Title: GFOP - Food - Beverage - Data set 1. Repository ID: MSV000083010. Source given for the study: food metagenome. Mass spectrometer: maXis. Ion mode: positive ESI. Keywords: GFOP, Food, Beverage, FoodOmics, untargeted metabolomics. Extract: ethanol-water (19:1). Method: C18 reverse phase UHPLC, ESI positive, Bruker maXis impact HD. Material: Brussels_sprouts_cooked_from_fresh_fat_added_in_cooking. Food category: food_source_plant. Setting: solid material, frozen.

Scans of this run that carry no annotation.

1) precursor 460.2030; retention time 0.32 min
-----
[118.0864, 100%]
[116.0702, 42%]
[72.0810, 16%]
[119.0891, 5%]
[130.0863, 5%]
[127.0384, 4%]
-----

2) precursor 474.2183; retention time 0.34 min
-----
[132.1019, 100%]
[130.0862, 95%]
[86.0963, 38%]
[133.1055, 9%]
[131.0892, 7%]
[84.0807, 6%]
[130.0506, 5%]
-----

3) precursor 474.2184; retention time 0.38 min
-----
[132.1018, 100%]
[86.0964, 39%]
[133.1053, 10%]
[130.0861, 4%]
-----

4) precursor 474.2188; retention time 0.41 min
-----
[132.1017, 100%]
[86.0967, 40%]
[133.1055, 11%]
[130.0865, 10%]
[147.0441, 9%]
[284.1123, 5%]
[471.2005, 4%]
-----

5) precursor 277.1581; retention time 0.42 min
-----
[132.1022, 100%]
[86.0966, 77%]
[130.0866, 75%]
[108.0809, 20%]
[146.0624, 15%]
[84.0806, 15%]
[230.1395, 9%]
[133.1063, 6%]
[137.0825, 5%]
[131.0893, 5%]
[87.0993, 4%]
-----

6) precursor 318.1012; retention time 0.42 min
-----
[166.0861, 100%]
[195.0889, 11%]
[167.0890, 10%]
[194.0814, 9%]
[258.0815, 7%]
[222.0782, 6%]
[212.0766, 5%]
[148.0771, 5%]
[178.0876, 5%]
[127.0392, 4%]
[150.0917, 4%]
-----

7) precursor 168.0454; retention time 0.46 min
-----
[120.0805, 100%]
[103.0539, 73%]
[121.0839, 13%]
[105.0438, 9%]
[104.0567, 6%]
[91.0557, 6%]
[149.1086, 5%]
[93.0701, 5%]
[77.0387, 4%]
-----

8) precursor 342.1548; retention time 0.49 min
-----
[342.1549, 100%]
[324.1429, 70%]
[199.1080, 38%]
[120.0807, 36%]
[306.1355, 26%]
[166.0859, 22%]
[208.0973, 22%]
[207.0638, 20%]
[198.1128, 19%]
[276.1223, 19%]
[325.1481, 18%]
[196.0974, 17%]
[296.1470, 16%]
[181.0853, 15%]
[224.1311, 15%]
[326.1586, 15%]
[108.0807, 14%]
[111.0434, 13%]
[163.0863, 12%]
[188.1065, 11%]
[162.0524, 11%]
[180.1039, 11%]
-----

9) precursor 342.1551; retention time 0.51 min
-----
[342.1544, 100%]
[324.1441, 57%]
[306.1352, 36%]
[120.0814, 31%]
[166.0867, 29%]
[224.1258, 23%]
[276.1216, 18%]
[207.0676, 16%]
[326.1593, 15%]
[198.1131, 15%]
[234.1131, 15%]
[216.1237, 14%]
[208.0965, 13%]
[190.0877, 12%]
[199.1078, 12%]
[180.1028, 11%]
[181.0883, 11%]
[108.0788, 10%]
[134.0961, 10%]
[246.1141, 10%]
[178.0886, 10%]
[194.1182, 10%]
-----

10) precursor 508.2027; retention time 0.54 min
-----
[120.0811, 100%]
[166.0867, 97%]
[167.0889, 10%]
[121.0829, 9%]
[147.0431, 8%]
[149.0584, 7%]
[163.0387, 7%]
[165.0577, 7%]
[207.0641, 6%]
[225.0754, 5%]
[506.2073, 4%]
[131.0491, 4%]
-----

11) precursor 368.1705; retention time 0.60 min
-----
[242.1396, 100%]
[207.0666, 29%]
[152.1070, 25%]
[332.1494, 24%]
[350.1611, 22%]
[136.0767, 22%]
[96.0811, 21%]
[368.1736, 17%]
[302.1381, 17%]
[127.0395, 14%]
[224.1295, 12%]
[177.0548, 12%]
[237.0780, 12%]
[206.1213, 11%]
[134.0932, 11%]
[188.0734, 11%]
[192.0691, 10%]
[277.1536, 10%]
[111.0442, 10%]
[366.1631, 9%]
[162.0897, 8%]
[243.1431, 8%]
-----

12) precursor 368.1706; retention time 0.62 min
-----
[242.1391, 100%]
[207.0658, 34%]
[152.1084, 32%]
[350.1602, 29%]
[96.0805, 29%]
[224.1277, 19%]
[302.1377, 18%]
[332.1499, 18%]
[177.0555, 13%]
[127.0389, 13%]
[368.1673, 13%]
[351.1516, 10%]
[366.1496, 10%]
[243.1440, 8%]
[136.0764, 8%]
[206.1167, 7%]
[234.1158, 7%]
[303.1382, 7%]
[260.1236, 7%]
[351.1917, 6%]
[208.0735, 6%]
[276.1208, 6%]
-----

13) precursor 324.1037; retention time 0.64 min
-----
[146.0593, 100%]
[260.1035, 33%]
[147.0448, 17%]
[162.0542, 14%]
[147.0615, 13%]
[134.0598, 12%]
[214.0963, 11%]
[262.1171, 11%]
[196.0967, 10%]
[173.0702, 8%]
[243.0767, 7%]
[136.0771, 7%]
[127.0388, 6%]
[180.1372, 6%]
[258.1307, 6%]
[88.0396, 5%]
[322.1772, 5%]
[165.0532, 5%]
[216.1158, 5%]
[111.0442, 5%]
[178.0881, 5%]
[308.1450, 5%]
-----

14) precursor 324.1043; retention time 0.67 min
-----
[146.0601, 100%]
[260.1028, 36%]
[147.0459, 22%]
[162.0559, 15%]
[196.0980, 12%]
[262.1188, 12%]
[244.1115, 11%]
[214.0974, 10%]
[134.0579, 9%]
[232.1072, 9%]
[180.1377, 7%]
[173.0705, 7%]
[136.0761, 7%]
[165.0547, 6%]
[88.0398, 6%]
[322.1342, 6%]
[216.1141, 5%]
[127.0387, 5%]
[286.1179, 5%]
[215.1012, 5%]
[304.1282, 5%]
[261.1051, 4%]
-----

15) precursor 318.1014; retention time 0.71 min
-----
[166.0870, 100%]
[146.0596, 44%]
[195.0900, 13%]
[167.0877, 13%]
[258.0813, 10%]
[212.0739, 9%]
[284.1516, 8%]
[130.0510, 7%]
[262.1185, 7%]
[194.0814, 7%]
[173.0702, 6%]
[228.1224, 5%]
[285.0929, 5%]
[136.0749, 5%]
[147.0632, 5%]
[192.1019, 5%]
[174.0584, 5%]
[149.0775, 5%]
[191.0805, 5%]
[302.1161, 5%]
[148.0722, 5%]
[84.0444, 4%]
-----

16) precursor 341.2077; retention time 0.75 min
-----
[178.1228, 100%]
[341.2062, 57%]
[216.1238, 34%]
[238.1441, 33%]
[339.1652, 32%]
[258.1344, 30%]
[162.0547, 25%]
[134.0591, 23%]
[323.1956, 23%]
[248.1277, 20%]
[163.1233, 19%]
[249.1320, 19%]
[179.1269, 17%]
[254.1388, 16%]
[268.1521, 15%]
[222.1124, 15%]
[150.0917, 15%]
[178.0866, 14%]
[136.0744, 13%]
[176.1079, 13%]
[325.0593, 12%]
[178.0479, 11%]
-----

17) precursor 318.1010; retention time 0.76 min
-----
[166.0864, 100%]
[146.0596, 15%]
[167.0913, 14%]
[195.0883, 9%]
[258.0775, 8%]
[196.0973, 6%]
[194.0792, 6%]
[149.0854, 5%]
[136.0763, 4%]
-----

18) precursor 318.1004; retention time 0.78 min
-----
[166.0861, 100%]
[195.0895, 17%]
[167.0917, 16%]
[146.0591, 9%]
[258.0815, 9%]
[194.0803, 8%]
[212.0722, 6%]
[284.1476, 5%]
[219.0905, 4%]
-----

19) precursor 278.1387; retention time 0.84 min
-----
[152.1065, 100%]
[278.1409, 58%]
[110.0965, 24%]
[153.1089, 21%]
[178.1248, 17%]
[162.0909, 14%]
[150.0922, 12%]
[127.0380, 10%]
[232.9735, 9%]
[230.1446, 9%]
[176.1083, 8%]
[166.0878, 8%]
[154.0848, 7%]
[141.0533, 7%]
[109.0904, 7%]
[245.1321, 6%]
[276.1237, 6%]
[214.9632, 6%]
[161.1082, 6%]
[84.0432, 6%]
[186.1153, 6%]
[218.1060, 6%]
-----

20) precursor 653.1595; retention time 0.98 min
-----
[188.0712, 100%]
[207.0591, 72%]
[205.0980, 41%]
[130.0653, 33%]
[189.0740, 13%]
[208.0603, 9%]
[146.0603, 9%]
[206.0996, 6%]
[174.0355, 5%]
[190.0570, 4%]
-----

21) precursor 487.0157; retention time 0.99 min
-----
[130.0648, 100%]
[391.0900, 52%]
[360.9813, 27%]
[158.9948, 18%]
[289.0492, 18%]
[342.9729, 17%]
[332.9620, 16%]
[231.0426, 15%]
[273.0563, 13%]
[271.0335, 13%]
[163.0377, 11%]
[328.0065, 11%]
[131.0679, 10%]
[147.0462, 10%]
[350.9756, 10%]
[185.0414, 10%]
[392.1047, 10%]
[177.0036, 9%]
[188.0716, 9%]
[316.9832, 9%]
[246.0458, 9%]
[307.0570, 9%]
-----

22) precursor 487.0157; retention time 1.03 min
-----
[130.0652, 100%]
[391.0944, 36%]
[360.9853, 33%]
[342.9693, 23%]
[289.0502, 18%]
[229.0410, 15%]
[131.0676, 15%]
[332.9599, 15%]
[177.0067, 12%]
[158.9967, 11%]
[316.9881, 11%]
[263.0140, 11%]
[307.0600, 9%]
[487.0209, 8%]
[231.0419, 8%]
[246.0461, 8%]
[350.9754, 8%]
[237.0266, 7%]
[343.9779, 7%]
[185.0404, 7%]
[362.9850, 7%]
[271.0350, 7%]
-----

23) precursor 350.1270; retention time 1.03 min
-----
[180.1025, 100%]
[272.0958, 14%]
[209.1061, 12%]
[181.1047, 11%]
[226.0889, 4%]
-----

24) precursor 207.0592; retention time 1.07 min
-----
[130.0650, 100%]
[173.0300, 21%]
[117.0572, 14%]
[131.0682, 9%]
[174.0371, 9%]
[118.0639, 7%]
[103.0531, 6%]
[156.0680, 6%]
[155.0608, 6%]
-----

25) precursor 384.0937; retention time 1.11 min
-----
[384.0912, 100%]
[306.0610, 63%]
[168.0648, 33%]
[296.0777, 24%]
[324.0750, 19%]
[310.0912, 19%]
[268.0815, 17%]
[167.0598, 16%]
[366.0867, 15%]
[254.1028, 13%]
[282.0981, 13%]
[176.0719, 12%]
[166.0874, 12%]
[204.0681, 12%]
[210.0749, 11%]
[322.0931, 11%]
[148.0735, 10%]
[95.0137, 10%]
[157.0146, 9%]
[307.0666, 9%]
[228.0857, 9%]
[141.0191, 8%]
-----

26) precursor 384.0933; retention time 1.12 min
-----
[384.0922, 100%]
[306.0609, 69%]
[168.0656, 38%]
[167.0589, 24%]
[324.0726, 22%]
[310.0934, 19%]
[254.1050, 19%]
[282.0988, 17%]
[228.0897, 16%]
[296.0740, 15%]
[157.0150, 14%]
[176.0689, 14%]
[204.0667, 13%]
[338.0858, 12%]
[159.0297, 9%]
[222.0762, 8%]
[70.0643, 8%]
[154.0886, 8%]
[320.0753, 8%]
[141.0165, 8%]
[232.0605, 8%]
[325.0760, 8%]
-----

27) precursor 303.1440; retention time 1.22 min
-----
[219.0651, 100%]
[147.0449, 31%]
[173.0602, 21%]
[130.0641, 20%]
[177.0540, 12%]
[238.0897, 12%]
[201.0548, 11%]
[191.0702, 10%]
[154.0684, 10%]
[135.0436, 9%]
[121.0647, 9%]
[221.0900, 7%]
[145.0639, 7%]
[163.0742, 5%]
[287.1212, 5%]
[70.0657, 5%]
[303.1451, 5%]
[157.0742, 4%]
[131.0738, 4%]
[214.0857, 4%]
[149.0595, 4%]
[220.0697, 4%]
-----

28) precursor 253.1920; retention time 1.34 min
-----
[253.1919, 100%]
[148.1122, 53%]
[108.0444, 52%]
[136.1123, 33%]
[176.1070, 18%]
[138.0544, 15%]
[194.1198, 9%]
[166.1210, 8%]
[137.1149, 5%]
[164.1057, 5%]
[126.0516, 4%]
[134.0612, 4%]
[109.0470, 4%]
[149.1158, 4%]
[148.0769, 3%]
[177.1035, 3%]
[187.0882, 3%]
[132.0825, 3%]
[94.0658, 3%]
[146.0975, 3%]
[146.0285, 2%]
[84.9606, 2%]
-----

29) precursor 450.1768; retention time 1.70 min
-----
[259.1198, 100%]
[324.1469, 53%]
[306.1345, 47%]
[178.0869, 45%]
[302.1235, 44%]
[288.1209, 42%]
[448.1924, 33%]
[432.1695, 25%]
[207.0645, 24%]
[406.1757, 22%]
[414.1534, 18%]
[260.1219, 16%]
[325.1453, 16%]
[284.1153, 15%]
[433.1681, 15%]
[384.1459, 13%]
[174.0928, 13%]
[179.0903, 12%]
[234.1094, 11%]
[191.0945, 11%]
[301.1428, 10%]
[240.0989, 9%]
-----

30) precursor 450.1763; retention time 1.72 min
-----
[259.1198, 100%]
[288.1244, 49%]
[448.1950, 41%]
[324.1450, 38%]
[302.1249, 38%]
[178.0876, 37%]
[406.1763, 33%]
[306.1337, 29%]
[432.1694, 29%]
[307.1357, 15%]
[174.0909, 15%]
[260.1212, 14%]
[301.1400, 13%]
[289.1273, 12%]
[414.1478, 11%]
[325.1502, 10%]
[384.1432, 10%]
[207.0617, 10%]
[234.1093, 10%]
[450.1792, 10%]
[284.1121, 9%]
[433.1695, 8%]
-----

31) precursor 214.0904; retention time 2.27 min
-----
[154.0689, 100%]
[156.0476, 46%]
[108.0792, 20%]
[126.0382, 19%]
[125.0396, 19%]
[197.0885, 11%]
[107.0744, 9%]
[106.0650, 7%]
[157.0489, 7%]
[155.0738, 7%]
[79.0536, 7%]
[111.0132, 6%]
[214.0878, 5%]
[130.0696, 4%]
[199.0637, 4%]
-----

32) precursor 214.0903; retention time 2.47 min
-----
[154.0686, 100%]
[166.0871, 50%]
[136.0753, 47%]
[156.0489, 30%]
[108.0444, 23%]
[108.0814, 15%]
[148.0796, 11%]
[125.0431, 10%]
[164.0726, 9%]
[149.0830, 9%]
[107.0712, 9%]
[155.0701, 8%]
[197.0895, 8%]
[80.0506, 7%]
[118.0664, 7%]
[87.0434, 7%]
[120.0742, 7%]
[199.0651, 6%]
[198.0910, 6%]
[214.0913, 5%]
[126.0355, 5%]
[127.0228, 5%]
-----

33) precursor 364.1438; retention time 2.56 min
-----
[194.1180, 100%]
[167.0569, 19%]
[286.1111, 14%]
[364.1394, 7%]
[223.1168, 7%]
[195.1212, 7%]
[138.0534, 6%]
[154.0471, 6%]
[178.1225, 6%]
[286.0619, 6%]
[240.1091, 5%]
[222.1093, 5%]
[234.0716, 5%]
[287.1064, 4%]
-----

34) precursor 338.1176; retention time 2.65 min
-----
[160.0761, 100%]
[274.1183, 42%]
[161.0805, 16%]
[275.1248, 8%]
[276.1365, 8%]
[130.0642, 5%]
[228.1024, 5%]
[132.0820, 4%]
-----

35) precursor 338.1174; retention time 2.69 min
-----
[160.0761, 100%]
[274.1195, 39%]
[161.0800, 11%]
[187.0900, 6%]
[275.1198, 6%]
[228.1138, 5%]
-----

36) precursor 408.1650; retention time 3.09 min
-----
[228.0866, 100%]
[408.1649, 69%]
[154.0494, 47%]
[210.0762, 16%]
[229.0898, 13%]
[180.0652, 6%]
-----

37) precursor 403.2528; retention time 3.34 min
-----
[143.1161, 100%]
[233.1472, 50%]
[171.1113, 37%]
[228.0856, 30%]
[132.1004, 28%]
[187.1429, 27%]
[154.0492, 24%]
[215.1373, 17%]
[314.2060, 10%]
[74.0595, 10%]
[72.0799, 9%]
[144.1198, 8%]
[130.0645, 8%]
[401.2055, 8%]
[111.0425, 7%]
[173.1259, 6%]
[180.0634, 6%]
[176.1077, 6%]
[243.1356, 6%]
[149.0748, 6%]
[219.0655, 6%]
[169.1327, 6%]
-----

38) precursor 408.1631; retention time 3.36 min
-----
[228.0854, 100%]
[154.0490, 77%]
[408.1632, 38%]
[210.0748, 21%]
[229.0887, 12%]
[180.0647, 9%]
[155.0522, 6%]
[138.0902, 5%]
[138.0548, 5%]
-----

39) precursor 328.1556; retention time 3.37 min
-----
[163.1107, 100%]
[172.0441, 25%]
[146.0275, 21%]
[139.0205, 15%]
[121.1002, 15%]
[169.1211, 15%]
[284.1855, 12%]
[164.1149, 11%]
[121.0644, 11%]
[230.0838, 11%]
[211.0391, 8%]
[124.0746, 8%]
[210.1111, 7%]
[188.0738, 7%]
[207.1401, 7%]
[105.0017, 7%]
[171.1474, 6%]
[100.0216, 6%]
[123.0783, 6%]
[135.0804, 6%]
[141.0384, 6%]
[139.1123, 6%]
-----

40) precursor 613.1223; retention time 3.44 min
-----
[162.0359, 100%]
[410.0877, 12%]
[127.0369, 11%]
[163.0395, 10%]
[145.0488, 9%]
[159.0285, 7%]
[231.0489, 6%]
[204.0424, 6%]
[164.0321, 4%]
-----

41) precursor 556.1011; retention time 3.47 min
-----
[162.0361, 100%]
[127.0381, 11%]
[163.0393, 11%]
[159.0277, 8%]
[410.0872, 8%]
[145.0485, 7%]
[231.0489, 5%]
[109.0275, 5%]
-----

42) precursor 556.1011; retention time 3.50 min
-----
[162.0361, 100%]
[163.0388, 11%]
[127.0376, 11%]
[159.0281, 7%]
[145.0488, 5%]
[410.0850, 5%]
[164.0321, 5%]
[231.0474, 5%]
-----

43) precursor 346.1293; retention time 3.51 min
-----
[194.1161, 100%]
[167.0565, 22%]
[195.1195, 22%]
[286.1082, 19%]
[138.0525, 19%]
[187.1428, 17%]
[178.1206, 14%]
[256.1010, 9%]
[346.1310, 9%]
[344.1914, 9%]
[212.0509, 7%]
[204.0998, 6%]
[185.0470, 6%]
[176.0733, 6%]
[148.0749, 6%]
[174.0964, 5%]
[192.0527, 5%]
[86.0944, 5%]
[265.1150, 5%]
[136.0790, 5%]
[209.0661, 5%]
[262.1004, 5%]
-----

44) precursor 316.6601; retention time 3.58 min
-----
[120.0795, 100%]
[136.0747, 44%]
[149.0586, 18%]
[175.1168, 12%]
[121.0829, 11%]
[103.0517, 9%]
[86.0951, 9%]
[157.1321, 8%]
[91.0537, 6%]
[105.0322, 6%]
[190.0963, 5%]
[158.0954, 5%]
[159.0914, 4%]
[206.1125, 4%]
[305.1585, 4%]
[239.0799, 4%]
[119.0484, 4%]
-----

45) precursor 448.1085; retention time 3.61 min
-----
[147.0416, 100%]
[207.0639, 71%]
[237.0253, 52%]
[279.0380, 47%]
[175.0380, 39%]
[219.0141, 28%]
[201.0063, 16%]
[158.9971, 15%]
[177.0077, 15%]
[255.0409, 12%]
[161.0126, 12%]
[261.0253, 11%]
[148.0463, 11%]
[202.0845, 10%]
[317.0510, 10%]
[203.0224, 9%]
[446.2255, 9%]
[238.0301, 9%]
[119.0450, 9%]
[445.1941, 9%]
[130.0639, 8%]
[220.0223, 8%]
-----

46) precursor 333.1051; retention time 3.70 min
-----
[215.0791, 100%]
[200.0559, 55%]
[148.0749, 34%]
[259.0681, 31%]
[333.1055, 30%]
[231.0758, 29%]
[241.0597, 22%]
[287.0983, 20%]
[160.0722, 17%]
[241.0934, 17%]
[213.0646, 16%]
[216.0834, 15%]
[149.0585, 15%]
[187.0814, 15%]
[285.1196, 15%]
[269.0879, 15%]
[266.1712, 14%]
[175.0857, 13%]
[188.0914, 13%]
[243.0783, 12%]
[185.0708, 11%]
[331.2050, 11%]
-----

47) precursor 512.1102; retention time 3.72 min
-----
[162.0357, 100%]
[187.0581, 16%]
[163.0383, 11%]
[127.0378, 8%]
[109.0274, 6%]
[366.0981, 5%]
-----

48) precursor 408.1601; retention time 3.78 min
-----
[154.0475, 100%]
[228.0843, 81%]
[210.0743, 24%]
[233.1131, 14%]
[408.1543, 13%]
[229.0864, 13%]
[180.0668, 11%]
[138.0527, 10%]
[192.0628, 10%]
[138.0907, 8%]
[201.0906, 8%]
[155.0547, 7%]
[392.2012, 7%]
[150.0908, 7%]
[127.0408, 6%]
[164.0689, 6%]
[247.0948, 6%]
[166.0810, 5%]
[111.0435, 5%]
[406.1635, 5%]
[184.0964, 4%]
[167.0710, 4%]
-----

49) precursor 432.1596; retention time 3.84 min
-----
[271.0569, 100%]
[432.1601, 26%]
[414.1534, 13%]
[272.0604, 13%]
[160.0727, 13%]
[135.0782, 9%]
[342.1303, 8%]
[130.0643, 7%]
[430.1930, 7%]
[314.1276, 6%]
[214.0888, 6%]
[405.1719, 5%]
[430.1536, 5%]
[111.0442, 5%]
[127.0377, 5%]
[220.0895, 5%]
[226.0824, 5%]
[163.0764, 5%]
[303.1658, 4%]
[244.0933, 4%]
[429.1968, 4%]
[238.0897, 4%]
-----

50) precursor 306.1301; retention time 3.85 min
-----
[216.0983, 100%]
[270.1083, 78%]
[260.1257, 55%]
[244.0936, 48%]
[288.1205, 46%]
[200.1047, 42%]
[242.1143, 29%]
[229.1073, 23%]
[261.0847, 22%]
[212.1059, 20%]
[290.1244, 20%]
[230.1138, 19%]
[184.1102, 19%]
[240.0984, 19%]
[172.1092, 19%]
[228.1005, 17%]
[186.0882, 16%]
[271.1118, 14%]
[199.0926, 14%]
[217.0986, 13%]
[158.0931, 12%]
[214.0858, 12%]
-----

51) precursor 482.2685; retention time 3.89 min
-----
[482.2658, 100%]
[292.1358, 43%]
[137.0942, 36%]
[274.1256, 24%]
[135.0784, 18%]
[133.1026, 17%]
[191.1390, 13%]
[149.1288, 12%]
[120.0781, 10%]
[130.0839, 9%]
[260.0913, 8%]
[136.0733, 8%]
[256.1072, 7%]
[293.1422, 7%]
[258.1098, 7%]
[480.2405, 7%]
[107.0844, 6%]
[228.0860, 6%]
[411.1909, 6%]
[111.0415, 6%]
[463.1922, 6%]
[127.0396, 5%]
-----

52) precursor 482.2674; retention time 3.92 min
-----
[482.2699, 100%]
[292.1366, 45%]
[137.0953, 45%]
[135.0797, 35%]
[133.0984, 34%]
[274.1253, 26%]
[149.1309, 11%]
[191.1417, 11%]
[256.1155, 10%]
[138.0970, 9%]
[480.2387, 9%]
[479.1787, 8%]
[120.0784, 8%]
[130.0827, 8%]
[275.1305, 8%]
[149.1142, 7%]
[238.1029, 7%]
[111.0401, 7%]
[480.1812, 7%]
[266.1349, 7%]
[159.0761, 6%]
[175.0325, 6%]
-----

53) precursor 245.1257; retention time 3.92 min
-----
[245.1262, 100%]
[217.0934, 25%]
[146.0589, 14%]
[204.0872, 11%]
[189.1015, 6%]
[202.0695, 5%]
[97.0989, 4%]
[200.1033, 4%]
[203.0797, 3%]
[200.0680, 3%]
[199.0867, 3%]
[216.0898, 3%]
[147.0615, 3%]
[174.0892, 3%]
[218.0988, 2%]
[230.1074, 2%]
[135.0855, 2%]
[186.0887, 2%]
[128.0458, 2%]
[243.1097, 2%]
[130.0634, 2%]
-----

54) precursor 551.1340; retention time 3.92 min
-----
[147.0420, 100%]
[207.0628, 93%]
[175.0378, 35%]
[425.0685, 23%]
[317.0516, 13%]
[407.0594, 12%]
[237.0237, 11%]
[443.0823, 11%]
[148.0454, 11%]
[208.0654, 11%]
[219.0139, 9%]
[383.0633, 9%]
[365.0468, 8%]
[119.0442, 7%]
[281.0320, 7%]
[299.0456, 7%]
[426.0646, 6%]
[485.0945, 6%]
[385.0671, 5%]
[176.0387, 5%]
[355.0630, 5%]
[548.2401, 5%]
-----

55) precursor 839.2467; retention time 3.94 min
-----
[207.0625, 100%]
[147.0419, 24%]
[369.1129, 21%]
[351.1030, 15%]
[208.0656, 11%]
[309.0924, 7%]
[175.0378, 6%]
[291.0821, 5%]
[127.0375, 5%]
[225.0740, 4%]
-----

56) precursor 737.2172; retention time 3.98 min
-----
[207.0627, 100%]
[369.1141, 13%]
[208.0646, 11%]
[351.1022, 10%]
[175.0378, 9%]
-----

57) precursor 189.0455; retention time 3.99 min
-----
[149.0269, 100%]
[155.0584, 86%]
[156.0657, 69%]
[162.0351, 45%]
[148.0197, 30%]
[130.0624, 30%]
[129.0547, 29%]
[118.0621, 23%]
[117.0554, 22%]
[128.0479, 17%]
[150.0291, 6%]
[157.0698, 6%]
[121.0084, 6%]
[146.0552, 4%]
[116.0480, 4%]
[91.0526, 4%]
-----

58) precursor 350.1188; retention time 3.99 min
-----
[189.0457, 100%]
[162.0350, 65%]
[156.0663, 41%]
[149.0269, 33%]
[130.0628, 26%]
[155.0577, 17%]
[190.0481, 11%]
[163.0381, 8%]
[148.0191, 7%]
[187.0307, 7%]
[157.0700, 5%]
-----

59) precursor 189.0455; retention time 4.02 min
-----
[149.0260, 100%]
[155.0583, 92%]
[156.0651, 66%]
[162.0344, 39%]
[129.0549, 25%]
[148.0186, 25%]
[118.0617, 24%]
[117.0552, 22%]
[130.0636, 21%]
[128.0493, 15%]
[150.0308, 9%]
[147.0426, 9%]
[121.0074, 8%]
[189.0426, 6%]
[146.0595, 6%]
[157.0672, 5%]
[163.0359, 5%]
[131.0643, 4%]
-----

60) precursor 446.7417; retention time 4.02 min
-----
[120.0790, 100%]
[141.0642, 74%]
[159.0742, 59%]
[298.1465, 48%]
[197.0987, 40%]
[315.1740, 36%]
[187.0696, 31%]
[115.0844, 27%]
[112.0839, 23%]
[279.1662, 22%]
[144.0638, 18%]
[189.0832, 18%]
[400.2614, 18%]
[412.1893, 18%]
[172.1066, 17%]
[132.0999, 17%]
[86.0957, 17%]
[430.1983, 16%]
[233.1610, 16%]
[310.1857, 16%]
[225.1676, 14%]
[413.1721, 13%]
-----

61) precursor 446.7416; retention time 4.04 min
-----
[120.0787, 100%]
[141.0630, 70%]
[159.0735, 62%]
[197.1001, 43%]
[298.1454, 42%]
[315.1736, 40%]
[189.0837, 34%]
[187.0691, 32%]
[279.1669, 23%]
[144.0613, 22%]
[132.1004, 22%]
[112.0824, 22%]
[287.0496, 21%]
[115.0835, 21%]
[400.2588, 20%]
[86.0944, 18%]
[225.1655, 18%]
[217.0787, 16%]
[233.1597, 16%]
[172.1048, 16%]
[140.0780, 14%]
[121.0832, 14%]
-----

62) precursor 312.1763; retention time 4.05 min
-----
[137.1307, 100%]
[312.1738, 86%]
[140.0323, 24%]
[158.0422, 24%]
[95.0832, 21%]
[176.0545, 17%]
[128.0314, 14%]
[81.0690, 13%]
[149.0572, 12%]
[238.1391, 11%]
[256.1138, 11%]
[188.0528, 11%]
[138.1361, 8%]
[220.1283, 7%]
[135.1144, 7%]
[266.1638, 6%]
[248.1605, 6%]
[164.1396, 6%]
[252.1538, 6%]
[192.1330, 5%]
[114.0153, 5%]
[141.0336, 5%]
-----

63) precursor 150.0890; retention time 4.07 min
-----
[94.0633, 100%]
[122.0941, 92%]
[107.0709, 41%]
[106.0634, 39%]
[120.0786, 23%]
[150.0894, 18%]
[123.0973, 10%]
[95.0671, 7%]
[80.0483, 7%]
[93.0552, 5%]
[81.0559, 5%]
[105.0450, 4%]
-----
